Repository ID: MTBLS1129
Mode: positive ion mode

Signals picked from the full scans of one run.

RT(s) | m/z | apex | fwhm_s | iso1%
447 | 828.546 | 1.7e4 | 6 | 41
447 | 383.165 | 1.3e4 | 3 | 25
447 | 435.184 | 9.5e3 | 2 | 28
447 | 768.573 | 7.1e3 | 5 | 31
447 | 717.415 | 6.9e3 | 3 | 46
447 | 247.170 | 6.5e3 | 3 | -
447 | 215.180 | 6.4e3 | 2 | -
447 | 854.566 | 5.8e3 | 5 | -
447 | 727.564 | 5.6e3 | 6 | -
447 | 754.532 | 5.5e3 | 4 | 26
447 | 128.061 | 5.5e3 | 3 | -
447 | 245.151 | 5.1e3 | 3 | -
447 | 766.551 | 4.5e3 | 5 | 34
447 | 835.656 | 4.3e3 | 6 | -
447 | 452.175 | 4.3e3 | 4 | -
447 | 540.339 | 4.2e3 | 4 | -
447 | 736.392 | 4.0e3 | 2 | -
447 | 175.147 | 3.9e3 | 3 | -
447 | 802.523 | 3.8e3 | 6 | 46
448 | 804.549 | 2.9e4 | 4 | 37
448 | 351.217 | 2.8e4 | 3 | 35
448 | 778.535 | 1.4e4 | 5 | 43
448 | 829.544 | 7.4e3 | 6 | -
448 | 269.227 | 6.4e3 | 3 | -
448 | 754.538 | 5.7e3 | 6 | 25
448 | 115.054 | 5.4e3 | 3 | -
448 | 273.183 | 4.2e3 | 3 | -
448 | 435.179 | 8.8e3 | 4 | 30
448 | 259.170 | 7.5e3 | 3 | -
448 | 731.537 | 4.7e3 | 12 | -
448 | 283.206 | 3.9e3 | 3 | -
448 | 480.344 | 2.4e4 | 4 | 25
448 | 669.418 | 6.3e3 | 34 | -
448 | 400.305 | 4.3e3 | 9 | -
449 | 502.327 | 5.8e3 | 4 | 26
449 | 812.599 | 4.1e3 | 3 | -
449 | 577.517 | 4.0e3 | 2 | -
449 | 709.488 | 4.0e3 | 3 | -
449 | 679.418 | 7.4e3 | 3 | 42
450 | 261.130 | 6.7e3 | 12 | -
450 | 491.272 | 6.0e3 | 4 | -
450 | 562.424 | 5.2e3 | 4 | -
450 | 313.273 | 4.8e3 | 6 | -
450 | 338.341 | 1.2e4 | 6 | -
450 | 310.311 | 9.2e3 | 5 | -
450 | 280.095 | 8.2e3 | 9 | -
450 | 77.037 | 6.3e3 | 3 | -
451 | 256.263 | 1.7e4 | 5 | 16
451 | 367.190 | 1.3e4 | 2 | -
451 | 149.082 | 5.9e3 | 19 | -
451 | 133.063 | 5.1e3 | 30 | -
451 | 560.413 | 3.7e3 | 4 | -
451 | 125.083 | 1.1e4 | 12 | -
451 | 413.268 | 8.0e3 | 18 | 23
451 | 378.297 | 6.2e3 | 5 | 25
451 | 460.269 | 3.9e3 | 8 | 39
452 | 343.286 | 9.5e3 | 17 | -
452 | 484.435 | 7.2e3 | 2 | 38
452 | 359.241 | 4.8e3 | 17 | -
452 | 237.219 | 1.0e4 | 4 | -
452 | 796.539 | 9.0e3 | 2 | -
452 | 755.494 | 5.8e3 | 3 | -
452 | 370.277 | 3.8e3 | 9 | -
453 | 735.670 | 2.3e4 | 3 | -
453 | 742.775 | 2.1e4 | 1 | -
453 | 738.401 | 1.7e4 | 4 | -
453 | 368.698 | 1.7e4 | 2 | -
453 | 378.184 | 1.1e4 | 3 | -
453 | 510.450 | 7.8e3 | 4 | 35
453 | 107.048 | 3.7e3 | 3 | -
453 | 159.076 | 2.9e4 | 3 | 8
453 | 377.184 | 2.7e4 | 3 | 42
453 | 325.138 | 1.6e4 | 3 | 15
453 | 804.399 | 1.6e4 | 3 | 42
453 | 753.359 | 1.5e4 | 3 | 38
453 | 529.255 | 1.1e4 | 3 | 30
453 | 360.212 | 1.0e4 | 3 | 61
453 | 714.953 | 6.9e3 | 1 | -
453 | 473.585 | 5.9e3 | 1 | -
453 | 585.310 | 5.6e3 | 2 | -
453 | 490.219 | 4.8e3 | 3 | -
453 | 721.552 | 4.7e3 | 3 | -
453 | 716.915 | 3.7e3 | 2 | -
454 | 805.396 | 6.5e3 | 3 | 30
454 | 703.449 | 6.3e3 | 2 | -
454 | 706.582 | 4.7e3 | 11 | -
454 | 411.180 | 8.5e3 | 5 | -
454 | 755.371 | 6.7e3 | 3 | -
454 | 724.521 | 5.7e3 | 2 | -
454 | 633.517 | 5.7e3 | 4 | 44
454 | 777.378 | 5.2e3 | 3 | -
455 | 717.892 | 1.6e4 | 2 | -
455 | 147.044 | 1.2e4 | 2 | -
455 | 115.054 | 1.1e4 | 3 | -
455 | 128.061 | 1.1e4 | 3 | -
455 | 740.485 | 1.0e4 | 5 | -
455 | 712.452 | 9.9e3 | 3 | -
455 | 223.167 | 9.6e3 | 3 | -
455 | 603.533 | 9.4e3 | 27 | 35
455 | 249.185 | 8.6e3 | 3 | -
455 | 131.084 | 8.5e3 | 3 | -
455 | 757.377 | 8.2e3 | 3 | 39
455 | 718.029 | 5.9e3 | 1 | -
455 | 105.069 | 5.6e3 | 3 | -
455 | 117.070 | 5.1e3 | 3 | -
455 | 129.069 | 4.9e3 | 4 | -
455 | 358.159 | 4.8e3 | 5 | -
455 | 601.516 | 4.4e3 | 16 | 43
455 | 787.405 | 4.0e3 | 3 | -
455 | 546.352 | 3.8e3 | 4 | -
455 | 118.065 | 2.8e4 | 14 | -
455 | 270.279 | 2.6e4 | 3 | 20
455 | 207.137 | 2.0e4 | 3 | 14
455 | 669.414 | 2.0e4 | 4 | 38
455 | 687.388 | 1.5e4 | 4 | 50
455 | 753.520 | 1.2e4 | 3 | -
455 | 245.224 | 1.1e4 | 2 | -
455 | 739.388 | 1.1e4 | 2 | -
455 | 605.548 | 1.0e4 | 23 | 42
455 | 203.179 | 1.0e4 | 3 | -
455 | 185.131 | 9.2e3 | 1 | -
455 | 365.161 | 8.3e3 | 4 | -
455 | 177.164 | 7.9e3 | 3 | -
455 | 171.117 | 7.7e3 | 3 | -
455 | 135.116 | 7.3e3 | 4 | -
455 | 209.153 | 7.1e3 | 3 | -
455 | 713.445 | 7.0e3 | 31 | -
455 | 191.178 | 7.0e3 | 4 | -
455 | 189.126 | 6.8e3 | 2 | -
455 | 577.518 | 6.8e3 | 8 | 43
455 | 121.100 | 6.1e3 | 3 | -
455 | 346.273 | 5.9e3 | 3 | -
455 | 91.053 | 5.7e3 | 4 | -
455 | 161.096 | 5.6e3 | 4 | -
455 | 151.148 | 5.6e3 | 4 | -
455 | 193.123 | 5.5e3 | 3 | -
455 | 163.150 | 5.2e3 | 2 | -
455 | 628.536 | 5.2e3 | 20 | -
455 | 133.101 | 5.1e3 | 1 | -
455 | 149.094 | 4.7e3 | 3 | -
455 | 678.501 | 4.1e3 | 15 | -
455 | 173.131 | 4.0e3 | 3 | -
455 | 367.197 | 4.0e3 | 3 | -
455 | 515.352 | 3.7e3 | 7 | -
455 | 213.163 | 3.7e3 | 3 | -
455 | 187.148 | 3.6e3 | 3 | -
455 | 359.166 | 2.5e4 | 4 | 21
455 | 730.536 | 2.0e4 | 43 | 38
455 | 785.583 | 1.7e4 | 45 | -
455 | 813.685 | 1.5e4 | 8 | 46
455 | 766.569 | 1.4e4 | 3 | -
455 | 789.627 | 1.2e4 | 40 | -
455 | 816.582 | 7.1e3 | 3 | -
455 | 175.147 | 5.9e3 | 3 | -
455 | 769.577 | 5.9e3 | 4 | -
455 | 167.105 | 5.3e3 | 3 | -
455 | 145.101 | 5.1e3 | 3 | -
455 | 767.554 | 5.0e3 | 4 | -
455 | 745.599 | 4.8e3 | 45 | -
455 | 137.131 | 4.6e3 | 3 | -
455 | 755.534 | 4.3e3 | 3 | -
455 | 609.483 | 4.1e3 | 2 | -
455 | 218.154 | 4.1e3 | 3 | -
455 | 803.524 | 3.8e3 | 4 | -
456 | 794.597 | 1.3e4 | 6 | -
456 | 850.551 | 9.3e3 | 4 | 51
456 | 772.616 | 7.6e3 | 45 | 50
456 | 575.502 | 5.9e3 | 23 | -
456 | 836.656 | 5.1e3 | 5 | -
456 | 764.542 | 5.0e3 | 7 | -
456 | 119.085 | 4.3e3 | 3 | -
456 | 876.579 | 4.3e3 | 4 | 60
456 | 502.326 | 1.5e4 | 4 | 25
456 | 746.600 | 1.2e4 | 45 | -
456 | 675.437 | 8.1e3 | 3 | 42
456 | 417.197 | 6.5e3 | 4 | -
456 | 848.541 | 5.6e3 | 3 | 39
456 | 515.361 | 3.9e3 | 8 | -
456 | 313.271 | 1.6e4 | 3 | 21
456 | 716.392 | 1.3e4 | 2 | -
457 | 425.287 | 1.5e4 | 3 | -
457 | 217.104 | 7.2e3 | 8 | -
457 | 133.063 | 4.5e3 | 4 | -
458 | 125.086 | 1.1e4 | 7 | -
458 | 544.376 | 5.5e3 | 4 | -
458 | 428.328 | 4.9e3 | 8 | 32
458 | 665.470 | 8.0e3 | 3 | -
458 | 149.082 | 5.3e3 | 4 | -
458 | 472.356 | 3.9e3 | 4 | -
458 | 109.075 | 3.8e3 | 34 | -
459 | 428.335 | 5.4e3 | 3 | -
459 | 751.407 | 5.3e3 | 3 | -
459 | 546.486 | 5.2e3 | 6 | 47
459 | 111.091 | 3.9e3 | 8 | -
459 | 387.182 | 2.0e4 | 4 | 23
459 | 369.210 | 1.5e4 | 3 | 19
459 | 552.397 | 3.6e3 | 3 | -
459 | 506.361 | 5.0e3 | 5 | -
459 | 385.180 | 5.0e3 | 3 | -
459 | 174.127 | 3.9e3 | 4 | -
460 | 375.226 | 2.7e4 | 3 | 22
460 | 247.167 | 4.0e3 | 12 | -
460 | 369.345 | 3.9e3 | 5 | -
460 | 343.286 | 1.0e4 | 27 | 50
460 | 437.197 | 7.4e3 | 4 | 29
460 | 443.217 | 5.4e3 | 2 | -
460 | 574.384 | 5.1e3 | 3 | -
461 | 301.074 | 1.0e4 | 23 | -
461 | 175.146 | 9.6e3 | 2 | -
461 | 161.132 | 8.5e3 | 3 | -
461 | 189.164 | 8.4e3 | 3 | -
461 | 149.132 | 6.0e3 | 2 | -
461 | 341.160 | 5.8e3 | 4 | -
461 | 133.101 | 5.5e3 | 2 | -
461 | 749.516 | 5.2e3 | 3 | -
461 | 221.227 | 5.0e3 | 2 | -
461 | 721.471 | 4.6e3 | 3 | -
461 | 722.503 | 4.5e3 | 18 | -
461 | 259.242 | 3.9e3 | 4 | -
461 | 319.194 | 2.9e4 | 3 | 17
461 | 766.568 | 2.8e4 | 3 | 31
461 | 754.537 | 2.6e4 | 3 | 26
461 | 854.563 | 2.6e4 | 3 | 44
461 | 850.550 | 2.6e4 | 3 | 39
461 | 782.851 | 2.3e4 | 3 | 8
461 | 794.588 | 2.1e4 | 3 | 25
461 | 802.524 | 2.0e4 | 3 | 36
461 | 835.662 | 1.8e4 | 4 | 52
461 | 444.332 | 1.7e4 | 31 | -
461 | 792.583 | 1.4e4 | 3 | -
461 | 798.538 | 1.3e4 | 4 | -
461 | 848.539 | 1.3e4 | 4 | 36
461 | 469.228 | 1.2e4 | 5 | 23
461 | 790.562 | 1.2e4 | 11 | -
461 | 393.199 | 1.1e4 | 3 | -
461 | 723.496 | 1.0e4 | 4 | -
461 | 627.534 | 9.1e3 | 19 | -
461 | 344.241 | 8.9e3 | 4 | -
461 | 707.377 | 8.7e3 | 3 | -
461 | 437.192 | 7.1e3 | 26 | 30
461 | 872.536 | 7.1e3 | 4 | 28
461 | 147.117 | 7.0e3 | 3 | -
461 | 193.158 | 6.7e3 | 3 | -
461 | 700.486 | 6.7e3 | 4 | 38
461 | 770.596 | 6.6e3 | 15 | -
461 | 461.188 | 6.6e3 | 3 | -
461 | 207.174 | 6.3e3 | 3 | -
461 | 163.147 | 6.0e3 | 3 | -
461 | 742.551 | 5.9e3 | 3 | -
461 | 725.830 | 5.3e3 | 3 | -
461 | 179.141 | 5.2e3 | 4 | -
461 | 709.496 | 5.1e3 | 24 | 33
461 | 822.535 | 5.0e3 | 4 | -
461 | 105.070 | 4.8e3 | 3 | -
461 | 780.835 | 4.7e3 | 3 | -
461 | 745.478 | 4.7e3 | 3 | -
461 | 218.151 | 4.4e3 | 15 | -
461 | 165.126 | 4.3e3 | 2 | -
461 | 813.534 | 4.0e3 | 5 | -
461 | 740.549 | 3.9e3 | 1 | -
461 | 799.523 | 3.8e3 | 8 | 41
461 | 808.867 | 3.7e3 | 3 | -
461 | 361.231 | 1.7e4 | 3 | -
461 | 834.595 | 1.3e4 | 5 | -
461 | 816.590 | 1.0e4 | 3 | 36
461 | 639.391 | 9.7e3 | 3 | 38
461 | 876.563 | 9.4e3 | 4 | -
461 | 666.478 | 9.1e3 | 5 | 35
461 | 175.149 | 8.8e3 | 3 | -
461 | 820.518 | 7.2e3 | 4 | 39
461 | 764.551 | 7.2e3 | 3 | 33
461 | 360.219 | 6.4e3 | 4 | -
461 | 824.539 | 5.9e3 | 3 | -
461 | 793.567 | 5.5e3 | 3 | -
461 | 303.215 | 5.4e3 | 3 | -
461 | 641.378 | 5.0e3 | 4 | -
461 | 158.153 | 4.4e3 | 89 | -
461 | 877.577 | 4.4e3 | 3 | -
461 | 709.371 | 4.3e3 | 2 | -
461 | 119.085 | 4.2e3 | 4 | -
461 | 874.549 | 3.9e3 | 3 | -
461 | 536.371 | 3.6e3 | 3 | -
461 | 334.164 | 3.6e3 | 3 | -
462 | 335.166 | 2.2e4 | 4 | 20
462 | 796.520 | 9.8e3 | 29 | 44
462 | 414.269 | 4.1e3 | 6 | -
462 | 878.582 | 4.2e3 | 4 | 43
462 | 865.517 | 4.2e3 | 7 | -
462 | 537.339 | 2.7e4 | 25 | 30
463 | 166.102 | 4.3e3 | 3 | -
463 | 626.395 | 5.2e3 | 15 | -
463 | 185.115 | 7.6e3 | 82 | -
463 | 465.354 | 5.3e3 | 5 | -
463 | 814.676 | 4.0e3 | 5 | -
464 | 133.062 | 3.9e3 | 6 | -
464 | 399.254 | 3.7e3 | 17 | -
464 | 353.265 | 7.9e3 | 3 | -
464 | 415.235 | 5.8e3 | 3 | 37
464 | 774.617 | 4.6e3 | 12 | -
464 | 709.489 | 4.4e3 | 2 | -
464 | 485.359 | 1.7e4 | 3 | 25
465 | 583.324 | 8.3e3 | 15 | 27
465 | 731.533 | 6.0e3 | 37 | -
465 | 565.318 | 5.1e3 | 5 | -
465 | 149.081 | 5.6e3 | 26 | -
465 | 407.256 | 1.4e4 | 16 | -
465 | 383.278 | 5.1e3 | 6 | -
465 | 645.297 | 4.5e3 | 17 | -
466 | 407.253 | 1.5e4 | 6 | -
466 | 565.313 | 5.2e3 | 14 | 35
466 | 813.682 | 8.6e3 | 8 | -
466 | 359.243 | 5.4e3 | 5 | -
466 | 343.783 | 4.0e3 | 3 | -
466 | 628.527 | 3.7e3 | 3 | -
466 | 623.314 | 1.6e4 | 21 | 29
466 | 406.264 | 7.0e3 | 36 | -
466 | 560.411 | 4.2e3 | 7 | -
466 | 742.538 | 3.8e3 | 6 | -
467 | 554.318 | 8.9e3 | 4 | 24
467 | 492.346 | 8.6e3 | 3 | -
467 | 471.331 | 4.8e3 | 32 | -
467 | 709.499 | 4.8e3 | 3 | -
467 | 384.309 | 3.8e3 | 3 | -
467 | 444.331 | 1.9e4 | 28 | -
467 | 492.340 | 8.4e3 | 4 | -
467 | 369.339 | 6.8e3 | 2 | 27
467 | 603.534 | 5.1e3 | 21 | -
467 | 111.091 | 4.6e3 | 3 | -
467 | 210.127 | 1.2e4 | 3 | -
467 | 460.270 | 4.1e3 | 22 | -
467 | 281.212 | 3.9e3 | 2 | -
467 | 678.505 | 3.7e3 | 3 | -
468 | 104.107 | 1.1e4 | 6 | -
468 | 538.483 | 5.5e3 | 4 | 38
468 | 814.683 | 4.6e3 | 8 | -
468 | 256.263 | 4.2e3 | 6 | -
468 | 217.104 | 8.6e3 | 5 | -
468 | 218.148 | 4.2e3 | 3 | -
468 | 165.112 | 3.6e3 | 5 | -
468 | 624.322 | 4.8e3 | 4 | -
468 | 438.504 | 4.0e3 | 3 | -
468 | 584.469 | 3.7e3 | 3 | -
468 | 331.262 | 1.7e4 | 3 | -
468 | 471.335 | 5.1e3 | 2 | -
468 | 383.276 | 4.8e3 | 3 | -
468 | 387.184 | 4.1e3 | 3 | -
469 | 375.227 | 1.1e4 | 3 | 22
469 | 540.446 | 4.2e3 | 4 | 38
469 | 534.384 | 3.9e3 | 4 | -
469 | 357.299 | 2.2e4 | 3 | 22
469 | 484.470 | 4.6e3 | 2 | -
469 | 379.281 | 1.9e4 | 4 | 20
469 | 265.253 | 1.5e4 | 3 | -
469 | 229.142 | 7.2e3 | 3 | -
469 | 441.251 | 4.3e3 | 3 | -
469 | 362.237 | 4.2e3 | 14 | -
469 | 395.353 | 3.8e3 | 3 | 37
470 | 537.345 | 2.6e4 | 4 | -
470 | 558.351 | 2.4e4 | 4 | -
470 | 559.363 | 6.6e3 | 4 | -
470 | 580.333 | 5.2e3 | 4 | -
470 | 518.363 | 4.4e3 | 3 | -
470 | 447.248 | 2.0e4 | 16 | 21
470 | 578.416 | 2.1e4 | 4 | 28
470 | 766.564 | 8.7e3 | 4 | -
470 | 812.601 | 6.5e3 | 7 | -
471 | 600.399 | 1.2e4 | 4 | 33
471 | 289.254 | 9.8e3 | 2 | 21
471 | 494.316 | 8.7e3 | 28 | -
471 | 742.557 | 3.9e3 | 3 | -
471 | 351.226 | 1.7e4 | 3 | 23
471 | 345.210 | 6.4e3 | 3 | 25
471 | 792.572 | 5.3e3 | 12 | -
471 | 91.505 | 1.6e4 | 27 | -
471 | 99.513 | 1.3e4 | 25 | -
471 | 217.107 | 7.6e3 | 2 | -
471 | 457.350 | 4.3e3 | 3 | -
472 | 854.563 | 9.5e3 | 20 | -
472 | 218.151 | 4.0e3 | 2 | -
472 | 248.055 | 3.7e3 | 12 | -
472 | 559.130 | 2.6e4 | 3 | 45
472 | 355.069 | 1.1e4 | 3 | -
472 | 539.346 | 4.2e3 | 4 | -
472 | 371.101 | 1.2e4 | 3 | 35
473 | 165.989 | 1.1e4 | 107 | -
473 | 770.595 | 5.5e3 | 5 | -
473 | 383.278 | 5.2e3 | 3 | -
473 | 473.261 | 4.8e3 | 8 | -
473 | 100.957 | 7.8e3 | 26 | -
473 | 868.544 | 5.3e3 | 30 | -
473 | 893.555 | 5.1e3 | 33 | -
473 | 220.026 | 4.0e3 | 3 | -
473 | 218.148 | 3.8e3 | 3 | -
473 | 98.961 | 1.9e4 | 26 | -
473 | 100.510 | 5.8e3 | 25 | -
473 | 577.413 | 1.6e4 | 80 | -
473 | 742.538 | 4.1e3 | 6 | -
474 | 709.492 | 5.0e3 | 15 | -
474 | 167.988 | 5.0e3 | 18 | -
474 | 515.356 | 3.7e3 | 35 | -
